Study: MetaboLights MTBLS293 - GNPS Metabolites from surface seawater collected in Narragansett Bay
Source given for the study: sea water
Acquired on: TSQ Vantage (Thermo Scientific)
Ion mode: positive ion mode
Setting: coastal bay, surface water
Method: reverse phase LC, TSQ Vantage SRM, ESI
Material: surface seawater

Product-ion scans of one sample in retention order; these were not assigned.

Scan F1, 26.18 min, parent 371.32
{"mzs": [110.9999,128.9906,130.9278,146.9188,221.2291,235.0518,240.2483,241.0061,252.9788,255.0630,258.9229,265.1145,290.2931,305.3575,311.1024,314.9108,321.3194,325.2368,327.0761,328.2377,329.0793,329.8051,337.6948,342.4005,344.4183,347.9891,353.2173,354.1904], "intensities": [9,63,3,69,7,4,9,48,4,4,100,6,3,4,4,5,3,5,13,9,21,3,4,3,3,5,21,5]}

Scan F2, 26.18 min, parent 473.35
{"mzs": [135.0109,159.1369,193.9823,257.1119,277.0417,287.0902,295.1627,383.4178,389.4429,393.8403,413.2707,430.2555,431.2523,431.8231,455.2010,456.2691], "intensities": [26,2,2,2,4,2,89,2,3,2,63,4,100,10,15,4]}

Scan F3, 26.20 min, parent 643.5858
{"mzs": [212.9167,217.2198,238.0938,308.9498,361.4167,367.4137,389.1708,393.7069,447.3770,474.9520,476.5427,477.0701,486.1667,490.8250,503.5442,511.2824,572.0837,582.5834,586.3092,598.3776,598.9670,606.0395,608.1923,608.7949,616.3648,620.5609,626.5290,627.2294], "intensities": [4,10,36,19,6,18,17,8,8,19,49,31,7,15,19,35,28,5,11,16,7,15,64,51,19,51,100,59]}

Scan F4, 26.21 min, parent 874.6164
{"mzs": [415.3577,559.3951,619.2842,688.1409,749.0648,759.7330,793.4857,807.3334,857.7452], "intensities": [19,57,45,55,59,43,100,5,79]}

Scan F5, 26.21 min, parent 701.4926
{"mzs": [212.0514,321.3145,344.9358,353.0070,369.1352,376.1265,425.0044,457.0944,501.1044,540.3237,563.8829,564.8483,565.8658,573.3562,591.0980,591.6633,631.6034,632.9133,633.6259,655.1810,657.3065,659.5409,663.0308,664.9938,667.0330,669.3463,683.6271,701.4892], "intensities": [1,1,2,1,1,2,1,2,2,1,1,1,1,2,3,3,1,3,1,4,2,1,1,1,1,2,11,100]}

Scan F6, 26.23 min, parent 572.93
{"mzs": [199.0314,212.2166,224.9353,271.0199,316.9612,317.7661,318.9279,345.1986,357.3733,357.8813,401.0463,409.0699,436.8533,460.1413,478.4583,489.4478,490.4488,495.0222,504.3675,509.4287,513.1920,520.0880,527.1852,531.1190,537.4268,554.1898,555.2681,557.0046], "intensities": [3,5,4,21,55,29,100,13,5,6,7,2,9,3,4,7,3,6,5,7,11,6,8,4,3,12,13,5]}

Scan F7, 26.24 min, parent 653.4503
{"mzs": [358.0887,359.4266,365.1785,401.9358,415.9004,431.2234,445.2186,460.4225,474.2263,476.4029,488.1964,500.3857,509.4821,547.5025,556.0513,571.3326,583.3305,585.3870,593.3909,607.1738,612.1143,616.7590,625.2449,628.5974,629.6483,630.3947,631.1812,635.1790], "intensities": [7,9,6,4,4,4,4,4,3,3,3,3,3,3,4,8,4,4,3,5,100,3,4,4,4,5,3,13]}

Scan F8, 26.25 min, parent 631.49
{"mzs": [319.1708,321.1121,349.3335,375.3846,389.4250,394.9274,396.2825,405.3606,422.4678,435.7296,447.7330,455.2364,476.9927,491.0306,495.1256,501.3643,526.4247,549.6057,557.1991,570.3906,571.5970,573.1263,574.3915,585.4631,596.2395,613.3369,614.0452,622.1127], "intensities": [49,4,10,27,8,8,10,5,8,7,5,9,7,9,7,4,5,9,3,11,9,100,17,19,11,21,3,8]}

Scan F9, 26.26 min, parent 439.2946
{"mzs": [291.1848,371.1346,421.2564,422.2081], "intensities": [2,7,7,100]}

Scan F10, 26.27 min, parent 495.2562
{"mzs": [157.1701,205.0195,317.2540,333.0829,334.2532,375.2064,375.7329,383.0781,410.8653,426.9330,435.4233,453.1519,453.9168,477.4026,487.3247,495.2583], "intensities": [5,9,9,9,15,4,3,100,3,2,4,11,2,7,2,13]}

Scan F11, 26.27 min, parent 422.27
{"mzs": [120.9081,123.0631,135.0557,147.0033,206.0406,217.0514,231.9188,236.2031,297.2855,303.3001,328.1445,340.2888,345.0003,368.3694,377.0533,381.2444,386.3166,388.2201,403.4206,404.2668], "intensities": [36,6,3,3,18,100,3,2,3,2,36,4,2,2,3,2,2,2,2,8]}

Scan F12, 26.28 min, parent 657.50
{"mzs": [281.1110,292.8402,319.2733,320.2763,349.2930,360.1453,403.1588,408.2718,410.8643,443.4230,446.3994,451.3290,474.5630,481.0395,485.3504,489.4236,505.0932,516.1213,521.3766,531.2354,537.2310,548.4904,550.3926,588.9492,597.0579,599.5908,611.1253,639.6182], "intensities": [22,15,100,32,11,21,53,46,15,30,48,23,19,12,19,18,38,22,42,16,21,14,21,37,40,26,44,66]}

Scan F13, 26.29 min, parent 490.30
{"mzs": [168.0126,170.2039,203.8204,212.0782,228.1268,242.1334,317.0135,324.6960,353.3798,365.2576,372.2057,381.9667,408.2038,422.2545,424.4382,427.0862,429.1082,445.3035,446.2712,446.7976,449.1966,455.3381,471.3028,472.1538,473.1029,474.7652], "intensities": [2,12,2,100,3,9,2,5,3,2,4,4,11,10,4,3,2,3,5,6,2,3,3,8,18,4]}

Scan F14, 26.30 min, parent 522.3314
{"mzs": [223.9889,262.9950,267.1153,280.1136,284.1028,289.0637,311.0466,334.3405,355.2960,362.7661,377.2800,379.0924,384.1989,386.2213,410.1585,415.3755,420.4102,422.2067,423.2071,441.3931,450.3298,454.8210,486.0825,503.4329,504.1421,505.4049,507.3995,513.4058], "intensities": [19,33,9,11,24,18,26,20,42,25,52,19,8,44,18,51,22,13,17,21,16,23,13,26,100,25,21,24]}

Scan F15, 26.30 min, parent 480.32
{"mzs": [155.8229,235.1768,285.9217,295.2398,301.3089,313.1486,318.1786,319.3155,321.2372,361.2225,367.0250,369.1997,373.9364,379.4070,388.4471,397.1556,406.1590,409.2723,412.1766,418.4828,424.3190,434.2660,438.8722,445.3024,449.2155,461.2496,462.2937,463.1734], "intensities": [23,32,19,26,18,35,37,23,25,40,73,23,18,35,22,86,33,23,74,25,21,29,42,24,35,82,100,95]}

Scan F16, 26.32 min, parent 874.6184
{"mzs": [557.4581,616.6172,617.7640,648.8856,737.6961,744.9607,754.3826,791.8353,811.5323,830.3885,856.4167], "intensities": [17,51,19,50,100,17,63,31,50,47,8]}

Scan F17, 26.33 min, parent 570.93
{"mzs": [227.2158,287.2951,316.8615,445.4072,459.1169,506.3803,510.4597,527.3715,537.9833,552.3233,553.2813], "intensities": [5,3,100,3,3,2,4,4,3,5,11]}

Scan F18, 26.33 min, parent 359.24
{"mzs": [111.1158,117.8572,158.9661,188.0625,201.1337,212.0331,213.2292,214.2596,232.7558,247.1477,251.1504,265.1487,275.2516,276.2081,278.2241,280.1214,285.3223,286.0771,296.3209,309.0299,313.1366,317.1220,317.9515,322.8726,324.1243,329.2832,330.3165,341.1997], "intensities": [8,18,6,4,7,14,6,7,4,5,5,6,7,24,21,4,8,5,6,13,6,14,100,8,4,5,9,55]}

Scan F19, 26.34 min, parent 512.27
{"mzs": [175.1088,201.8659,216.0443,278.1273,332.9891,334.3738,350.1938,351.1973,354.0414,358.3647,366.1352,373.0360,376.0828,382.2829,384.1748,391.0737,424.1407,429.2007,430.1950,444.3296,453.1707,454.1638,466.6557,493.0576,493.5724,494.1001,494.7199,495.2208], "intensities": [7,7,11,7,29,8,11,7,21,24,15,12,27,10,7,8,13,9,20,8,28,7,22,20,7,100,38,37]}

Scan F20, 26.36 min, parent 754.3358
{"mzs": [493.1233,494.1649,549.1954,550.2277,642.8553,644.1508], "intensities": [3,10,52,100,4,29]}

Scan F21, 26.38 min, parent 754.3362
{"mzs": [493.1950,494.2551,494.9933,549.1417,550.1754,551.0832,567.5603,643.8705,644.5585,645.1783,698.5248,738.3448], "intensities": [7,7,6,18,83,100,6,12,4,38,3,3]}

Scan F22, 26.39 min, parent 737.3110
{"mzs": [379.2339,393.3676,475.0002,482.8683,497.2788,522.3887,527.3455,543.1662,578.2762,600.2369,617.4124,627.6163,628.6107,642.2628,642.7923,643.2950,649.5038,653.3139,653.8274,655.8225,664.4428,677.5016,693.5839,704.7977,705.6721,718.2037,719.9007,737.3089], "intensities": [10,8,7,6,6,14,6,5,5,16,5,9,8,10,5,19,6,9,12,14,16,86,9,5,23,7,13,100]}

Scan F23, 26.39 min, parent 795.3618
{"mzs": [465.3609,469.1668,535.4437,538.5338,567.3005,599.3657,615.3073,621.6942,628.4507,673.3675,674.4078,675.4553,734.6777,735.4374,737.5317,751.9497,758.7317,773.4807,776.5864,777.3167], "intensities": [17,40,19,71,34,28,38,11,76,12,48,44,31,41,18,44,64,65,100,52]}

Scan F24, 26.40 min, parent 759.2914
{"mzs": [214.0356,243.1540,347.2819,377.2495,406.2561,416.2163,452.0735,455.4842,461.4456,463.2598,472.4452,503.3036,544.3268,554.5447,559.0292,581.2443,623.2532,625.1195,645.2154,678.8113,683.2232,695.4406,699.4288,703.8491,713.8336,717.4235,719.5551,742.3464], "intensities": [20,24,24,28,30,33,54,25,29,44,20,41,36,20,27,35,28,29,36,58,37,100,21,36,20,23,45,90]}

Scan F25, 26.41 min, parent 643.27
{"mzs": [212.2490,263.1679,329.2079,409.3073,411.3845,420.0460,465.0110,493.1566,506.4550,516.7644,522.5107,526.8020,541.1338,548.7136,549.2485,553.7178,560.2637,561.4222,566.1374,569.2272,575.9261,585.3174,593.0844,600.1654,611.1570,625.0638,625.6046,626.9898], "intensities": [3,3,5,6,3,4,3,10,3,3,3,4,3,10,100,8,7,6,3,5,3,5,6,4,3,9,5,3]}

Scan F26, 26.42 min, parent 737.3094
{"mzs": [382.4612,384.0943,426.2765,455.6989,514.2755,533.2188,542.0694,565.1385,579.4516,602.2609,617.3259,639.0939,653.4476,656.3658,660.7065,666.4089,677.3890,678.7054,679.4152,680.6725,691.5309,692.4727,695.7439,702.9185,706.5538,708.6212,719.3670,721.0796], "intensities": [14,25,9,13,9,42,34,23,14,17,16,53,15,29,9,24,100,14,25,17,17,48,21,73,31,9,25,47]}

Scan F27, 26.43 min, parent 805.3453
{"mzs": [265.0000,336.1146,438.5260,503.4254,505.3087,533.2517,608.0417,608.8071,616.7347,699.3994,736.6211,745.7738,746.7471,759.0963,770.7422,786.7525,788.5163], "intensities": [5,12,11,65,45,18,13,12,100,31,24,54,20,44,60,50,50]}

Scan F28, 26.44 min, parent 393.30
{"mzs": [151.1288,192.0340,202.9653,206.7952,214.8202,224.8247,234.7604,240.0517,245.2042,249.2840,257.1747,272.9952,280.2206,281.1436,288.3071,310.9178,312.9227,325.3676,335.1784,341.0891,347.3994,351.2389,352.4123,357.2252,361.0607,373.1276,375.1227,376.1841], "intensities": [14,9,13,8,9,8,18,18,13,9,27,11,26,100,15,33,11,18,7,17,8,12,16,9,12,17,76,25]}

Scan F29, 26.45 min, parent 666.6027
{"mzs": [212.1577,272.3221,275.1660,293.2627,319.2812,387.2902,409.3047,413.8647,456.1721,502.1985,531.1161,536.3467,549.3660,579.2934,586.1268,599.2770,605.4501,607.0453,607.5873,608.3391,608.9853,617.4490,618.5802,620.5314,631.0290,648.8001,649.4896,650.5099], "intensities": [11,6,7,7,10,18,14,11,11,9,15,16,13,17,11,33,8,42,100,40,18,9,17,12,6,13,23,18]}

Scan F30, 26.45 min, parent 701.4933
{"mzs": [238.0004,310.0341,313.2568,317.8291,332.1448,387.9897,395.1637,430.9321,445.2167,507.3141,561.1561,566.7721,585.8964,590.5781,592.2652,596.2060,620.9041,624.9805,634.6833,642.8632,649.2814,655.7732,658.5812,667.5920,678.0580,684.0310,684.6084,685.5785], "intensities": [24,15,18,15,26,17,37,44,23,17,25,90,15,26,23,13,15,37,33,44,13,22,73,30,15,14,100,24]}

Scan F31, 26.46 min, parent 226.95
{"mzs": [120.9339,158.8806,184.1923,185.1099,208.1279,209.0083,212.1444,213.1666,218.2677], "intensities": [3,100,9,6,2,11,3,12,7]}

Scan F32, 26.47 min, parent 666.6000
{"mzs": [295.8784,379.1270,450.1262,454.3240,455.1469,487.3944,493.5864,498.7607,542.2485,547.6874,548.9712,554.4724,562.2582,577.1149,584.7581,594.5853,605.2966,606.4888,607.3546,608.1940,608.9787,622.0732,623.6161,630.8970,631.4865,648.0667,648.6536,649.3394], "intensities": [6,7,6,12,8,8,6,5,8,14,5,9,7,7,6,13,6,39,100,13,7,12,6,6,11,33,16,26]}

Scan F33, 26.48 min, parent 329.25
{"mzs": [117.9122,130.9759,159.1470,163.0637,173.1433,175.1108,177.1987,187.1404,199.1698,200.9972,207.1373,209.1791,211.1644,215.2166,227.1498,229.2343,233.2034,237.0770,241.0826,245.2348,247.2483,259.0609,269.2100,273.1430,283.1380,287.0968,293.2261,311.1659], "intensities": [9,10,6,8,8,11,5,12,7,10,9,7,8,17,12,7,6,7,12,10,15,11,15,9,25,11,32,100]}

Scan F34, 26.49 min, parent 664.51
{"mzs": [212.1861,317.1583,377.2306,429.4536,453.3164,454.3770,467.6629,477.0329,507.3657,511.5056,529.1431,538.2117,545.2737,550.9030,566.2314,584.1346,596.6473,605.3389,606.4870,609.0789,612.0617,619.3034,620.3849,621.3865,634.8695,646.9891,647.8649,648.5320], "intensities": [76,6,5,7,40,32,6,4,5,4,12,13,8,6,7,15,6,100,15,11,5,14,4,7,4,32,10,6]}

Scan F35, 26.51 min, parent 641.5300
{"mzs": [251.2240,269.0981,293.2675,303.2575,311.3211,341.0773,373.4612,415.2582,420.2240,462.2134,463.4139,488.7257,505.4722,513.4993,514.8211,515.7122,522.4054,559.2322,567.5352,572.9050,581.4699,582.2731,597.4719,606.1538,613.1403,623.2943,623.8275,624.3909], "intensities": [32,33,40,37,61,31,65,27,32,28,34,34,39,55,27,31,38,45,41,29,49,39,38,58,35,62,100,41]}

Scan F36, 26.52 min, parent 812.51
{"mzs": [235.2008,261.1176,288.8101,325.2505,348.9617,367.2174,368.8366,385.1956,420.2455,439.1091,453.1257,495.0639,503.2058,514.9454,515.5185,613.4488,663.3618,729.6558,730.6193,751.6203,752.4524,766.4445,794.0693], "intensities": [17,31,26,100,6,26,12,7,35,12,12,62,10,12,25,14,14,51,24,41,49,10,74]}

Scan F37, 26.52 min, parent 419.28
{"mzs": [142.9796,170.9609,172.9203,193.1983,199.2329,208.0965,212.2150,252.1822,258.8239,272.0060,286.0596,293.3379,294.2277,306.0669,322.2673,336.4133,347.2649,348.1306,357.2422,359.2327,362.4328,375.0773,378.3679,381.3693,382.4097,401.1822,402.0038,405.2906], "intensities": [5,7,6,5,7,8,8,19,16,8,9,66,12,11,9,6,6,8,5,5,6,6,9,18,9,100,14,6]}

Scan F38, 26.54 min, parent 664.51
{"mzs": [212.2268,302.7645,311.3645,317.0007,342.9989,344.1747,417.0842,446.3067,448.7406,453.4866,460.6508,478.4739,545.3341,550.9980,552.3422,563.3723,576.2018,593.0492,595.9470,601.0529,605.3281,606.7595,607.5394,608.5068,618.2249,629.3057,645.3099,646.4700], "intensities": [100,4,3,4,5,4,4,3,7,62,7,3,6,4,14,5,8,9,3,7,25,4,9,33,3,3,11,12]}

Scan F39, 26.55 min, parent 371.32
{"mzs": [110.9210,128.9280,146.8954,234.9429,235.9144,240.8783,244.1227,259.0219,275.1627,283.3354,303.1798,311.0613,325.1000,328.0801,329.0751,330.1261,350.7586,352.9496,354.9080,371.3253], "intensities": [10,50,70,3,3,31,3,100,2,2,8,2,5,5,18,4,3,6,2,7]}

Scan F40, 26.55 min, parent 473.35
{"mzs": [134.9874,170.0265,277.0836,295.1649,310.3162,353.2122,355.0929,364.0710,374.2679,392.0624,404.9641,413.2733,427.3453,430.2993,431.1741,432.1642,454.3308,455.2962,456.0216], "intensities": [7,2,3,45,2,2,3,3,2,3,6,72,6,3,100,2,6,26,3]}

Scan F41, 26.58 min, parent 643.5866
{"mzs": [212.0932,294.0831,315.1488,335.2116,343.2918,359.3270,367.1428,386.3373,393.2756,419.3290,429.3191,471.8327,476.7009,480.3676,485.4917,526.4099,535.1638,536.0345,576.6995,584.7500,594.7420,598.3297,598.8571,600.2394,609.2930,611.8917,626.3727,627.0814], "intensities": [50,60,28,40,53,14,31,19,11,66,19,14,15,18,24,18,16,14,14,23,33,15,36,22,12,27,100,82]}

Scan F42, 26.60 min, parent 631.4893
{"mzs": [217.1102,250.1018,292.2556,319.2950,331.1120,375.3240,409.7432,445.1642,453.0885,463.1473,463.9133,468.8810,473.6856,494.7632,503.3539,532.0574,534.4819,550.0113,562.9860,566.9247,571.3243,572.6146,573.5650,586.1280,587.0034,590.2763,598.8321,613.2705], "intensities": [19,23,17,89,10,100,15,13,13,11,32,16,18,27,15,17,14,27,25,16,35,15,32,45,16,28,14,41]}

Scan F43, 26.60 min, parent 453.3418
{"mzs": [209.0035,225.9449,237.9909,336.3307,364.1934,369.1499,385.1793,411.2162,412.1165,435.3139,436.3242], "intensities": [7,5,2,5,2,3,8,42,4,100,5]}

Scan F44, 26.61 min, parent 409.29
{"mzs": [133.0527,148.0520,149.1039,195.0415,230.8020,232.1742,239.0588,256.3216,272.9870,277.2341,281.3242,285.0647,294.2090,297.2207,319.8103,322.3279,339.0437,340.9908,353.1135,354.2408,362.9166,367.0864,372.6649,373.3400,381.1722,391.2800,393.0306,394.2856], "intensities": [5,31,22,9,25,5,8,5,9,5,100,12,7,58,5,7,13,21,22,5,11,37,11,22,9,54,8,7]}

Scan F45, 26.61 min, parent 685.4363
{"mzs": [213.9638,363.2156,371.0476,398.4724,431.0047,460.1747,476.4822,483.4051,511.2034,515.3617,527.5130,545.3587,563.1049,604.4596,606.2378,623.6270,625.9357,626.4929,627.1678,628.9473,630.5291,642.4458,649.5235,651.0825,657.4260,667.5283,668.3908,669.4462], "intensities": [12,42,27,28,38,19,22,27,13,13,22,13,31,13,17,13,14,18,16,19,22,25,100,22,74,11,96,33]}

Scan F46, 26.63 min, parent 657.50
{"mzs": [281.3050,287.3354,292.0107,319.1882,335.6606,351.2823,375.4608,397.3053,405.3618,446.3632,471.5642,497.4143,499.8657,520.7343,528.6686,551.4490,562.2397,563.4763,567.5121,588.6294,597.5476,599.4098,611.2323,613.3925,618.7077,627.4248,638.8515,640.5106], "intensities": [38,40,35,72,29,65,100,49,51,41,25,27,39,45,29,52,89,57,26,61,27,90,25,28,32,28,82,98]}

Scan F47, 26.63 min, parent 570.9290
{"mzs": [260.0251,316.9448,317.9142,318.8701,357.8912,377.4523,410.9467,422.3987,424.1674,431.2078,434.3998,438.3602,444.9462,488.1396,491.7470,513.1027,527.4529,536.6174,537.4657,541.3754,544.3422,554.3685,555.2134,557.0837], "intensities": [3,38,23,100,7,4,3,2,3,2,2,2,3,4,3,2,2,3,5,3,2,10,13,3]}

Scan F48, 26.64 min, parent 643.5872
{"mzs": [255.1914,341.1982,343.1259,359.0581,380.3824,389.4004,405.1581,430.8605,461.2220,483.1998,485.1297,490.1519,508.9577,513.4858,540.6992,565.3842,577.1072,578.4429,586.1765,589.0742,599.4832,600.4341,601.5334,604.4470,609.5222,613.3213,627.3992,627.9578], "intensities": [13,17,12,47,13,30,15,12,20,16,13,14,14,18,22,34,60,51,28,28,46,21,26,100,58,27,69,13]}

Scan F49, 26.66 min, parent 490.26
{"mzs": [169.9687,212.1730,258.9720,328.2512,364.3213,379.4387,407.8813,409.2851,422.4043,428.2785,445.1757,446.2162,449.0449,454.1294,455.2013,462.9694,471.3133,472.4684,473.0551,476.4719], "intensities": [13,100,3,3,4,3,5,4,2,3,5,2,3,2,3,2,8,6,8,3]}

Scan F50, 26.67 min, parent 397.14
{"mzs": [226.9333,230.1452,271.0831,285.1929,327.2122,337.0074,351.1292,355.1476,378.1482,379.2809], "intensities": [3,100,12,3,3,3,2,12,3,19]}

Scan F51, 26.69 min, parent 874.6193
{"mzs": [259.2679,419.3045,497.3925,537.0833,599.5288,616.5362,617.2899,704.3650,719.2764,721.8116,756.6247,791.6127,827.9765,838.4536,855.6142,856.6129], "intensities": [62,93,65,11,23,15,66,45,21,45,28,77,19,22,22,100]}
